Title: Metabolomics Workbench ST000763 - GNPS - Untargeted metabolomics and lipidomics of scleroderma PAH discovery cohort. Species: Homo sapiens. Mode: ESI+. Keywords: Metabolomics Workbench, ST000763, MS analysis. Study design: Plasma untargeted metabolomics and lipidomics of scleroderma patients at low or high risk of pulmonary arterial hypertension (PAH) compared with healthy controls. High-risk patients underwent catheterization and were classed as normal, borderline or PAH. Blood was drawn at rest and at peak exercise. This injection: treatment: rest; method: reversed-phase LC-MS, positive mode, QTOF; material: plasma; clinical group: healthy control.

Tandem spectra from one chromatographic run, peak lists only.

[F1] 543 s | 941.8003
184.073 136
685.562 41
821.543 6
842.747 7
854.695 24
859.621 7
881.564 14
881.605 10
881.657 6
883.740 24
923.754 6
924.758 15
938.753 7
941.795 999

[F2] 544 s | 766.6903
83.087 11
100.113 181
184.073 8
649.657 11
679.568 10
766.691 999

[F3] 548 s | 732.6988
88.113 121
184.073 96
337.269 7
367.333 8
369.353 6
370.365 5
547.329 12
645.596 13
696.583 7
697.613 11
715.614 7
732.693 999

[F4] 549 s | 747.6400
59.063 63
88.077 92
88.113 67
89.078 17
89.116 15
184.072 28
266.290 15
310.311 15
340.292 13
606.564 12
640.620 14
648.667 103
648.695 21
680.602 27
680.629 37
681.615 87
681.633 40
687.610 25
687.637 37
745.236 12
745.298 15
747.637 999

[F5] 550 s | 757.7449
83.087 47
100.113 644
697.586 69
757.741 999

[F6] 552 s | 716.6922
59.063 250
716.690 999

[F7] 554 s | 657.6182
281.283 64
309.039 40
309.056 40
310.048 222
359.351 138
401.348 61
440.382 64
496.452 68
580.329 55
592.370 494
622.420 148
639.619 999
657.612 313

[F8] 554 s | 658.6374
360.351 128
369.350 202
640.626 999
658.644 570

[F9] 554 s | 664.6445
147.117 5
264.264 8
366.357 9
367.331 14
369.350 127
495.260 12
552.334 16
565.559 10
565.581 6
629.536 24
629.561 5
646.619 8
646.648 28
647.571 19
662.537 6
664.644 999

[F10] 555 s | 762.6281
100.113 60
184.073 333
261.224 43
337.276 48
463.377 446
465.395 999
467.411 263
489.395 282
491.410 276
517.422 269
519.440 59
521.455 45
545.456 224
547.472 133
573.488 258
575.502 384
578.523 120
579.522 229
601.519 467
680.620 524
727.618 65
745.636 214

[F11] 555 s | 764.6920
100.113 63
102.130 16
184.073 13
369.355 16
399.332 11
464.381 16
465.384 21
466.401 29
467.405 34
491.403 17
493.415 12
518.428 11
519.427 14
574.494 11
575.499 20
577.513 22
579.532 117
682.630 12
702.602 32
746.667 11
747.636 23
764.681 999

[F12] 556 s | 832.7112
88.113 30
184.074 71
573.488 104
575.503 47
601.517 460
603.530 24
773.507 22
832.709 999

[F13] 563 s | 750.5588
88.077 26
88.113 378
451.377 49
453.395 95
477.395 69
479.409 36
491.408 59
493.430 25
505.427 22
507.442 19
521.448 16
549.488 71
561.482 48
575.500 51
577.517 27
609.520 23
651.680 43
663.466 15
709.374 34
715.591 15
732.722 17
750.555 999

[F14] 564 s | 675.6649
360.352 146
640.628 999
675.667 101

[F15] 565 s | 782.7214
88.077 196
88.113 999
184.073 612
523.473 127
551.502 632
599.499 89
723.492 144

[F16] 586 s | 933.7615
59.063 39
370.358 6
580.524 7
602.473 5
848.680 85
873.665 119
873.715 17
875.683 23
933.756 999

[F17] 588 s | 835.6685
59.064 14
184.074 14
555.445 12
578.537 17
605.540 6
606.535 7
606.560 12
652.539 8
652.599 32
715.449 20
715.480 10
775.493 11
776.593 36
818.627 22
818.688 28
818.712 15
835.677 999

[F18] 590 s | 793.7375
491.409 82
492.413 126
493.425 372
494.429 608
495.441 536
496.444 888
519.441 500
520.445 999
521.456 143
522.461 296
524.475 90
547.471 244
548.476 606
549.490 118
550.491 291
575.502 248
576.507 674
577.517 235
578.522 672
603.532 70
604.537 263
776.680 64

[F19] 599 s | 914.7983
88.113 26
577.517 42
601.515 29
603.531 580
605.548 48
615.493 25
897.746 118
914.788 999

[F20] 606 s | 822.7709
521.451 107
522.457 250
523.466 509
524.474 790
525.477 753
547.471 241
548.473 850
549.477 999
550.488 259
551.491 293
553.507 41
575.501 165
576.504 624
577.509 817
578.520 114
579.525 172
605.542 78
805.715 78

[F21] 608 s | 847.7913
547.469 206
548.473 358
549.485 525
550.487 840
551.501 147
552.505 257
573.485 583
574.488 999
575.500 385
576.503 745
577.514 53
578.521 91
601.516 132
602.520 344
604.535 54
812.715 87
830.726 306

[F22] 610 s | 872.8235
261.221 140
263.237 99
313.274 84
317.247 43
337.274 49
339.290 48
549.487 47
573.484 652
575.500 953
577.515 639
599.500 999
601.514 370
837.731 192
855.739 958
869.984 61

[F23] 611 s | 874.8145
261.221 55
262.225 42
263.235 47
573.485 147
574.489 446
575.496 735
576.504 878
577.508 983
578.520 444
579.524 467
599.502 276
600.505 868
601.508 999
602.521 128
603.524 157
839.737 142
857.748 907

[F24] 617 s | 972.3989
88.072 21
88.114 200
102.125 34
116.144 205
199.150 48
269.238 74
577.521 163
623.300 56
625.487 113
625.533 113
627.507 28
627.535 297
651.530 202
651.543 58
847.538 494
847.584 99
904.739 136
907.656 34
955.652 35
955.706 70
972.386 999

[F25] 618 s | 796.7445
495.442 155
523.471 679
551.502 363
579.533 69
607.562 50
796.736 999

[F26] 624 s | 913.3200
607.855 29
608.860 279
609.866 338
610.872 289
611.879 204
612.883 101
613.890 40
894.857 45
913.319 999

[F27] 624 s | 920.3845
613.890 326
614.895 843
615.898 999
616.899 48

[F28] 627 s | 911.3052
102.130 23
563.515 62
601.517 24
605.840 75
606.834 114
606.853 153
607.849 289
608.863 295
609.868 205
610.848 21
610.866 78
610.888 27
611.881 161
612.898 40
905.750 283
905.785 72
911.309 999

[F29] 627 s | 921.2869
88.078 15
88.114 79
100.110 6
264.268 8
577.501 29
577.537 11
603.533 44
605.551 48
613.895 16
614.891 62
615.886 33
615.901 44
616.878 21
616.895 29
616.925 25
636.640 13
664.651 8
902.796 6
902.874 60
903.795 29
904.352 12
921.295 999

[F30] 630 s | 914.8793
587.498 43
589.519 91
591.532 139
599.504 66
601.516 686
603.532 180
605.548 99
615.533 999
617.548 779
627.534 149
629.545 74
632.633 102
634.647 78
641.547 67
896.871 84
897.787 334
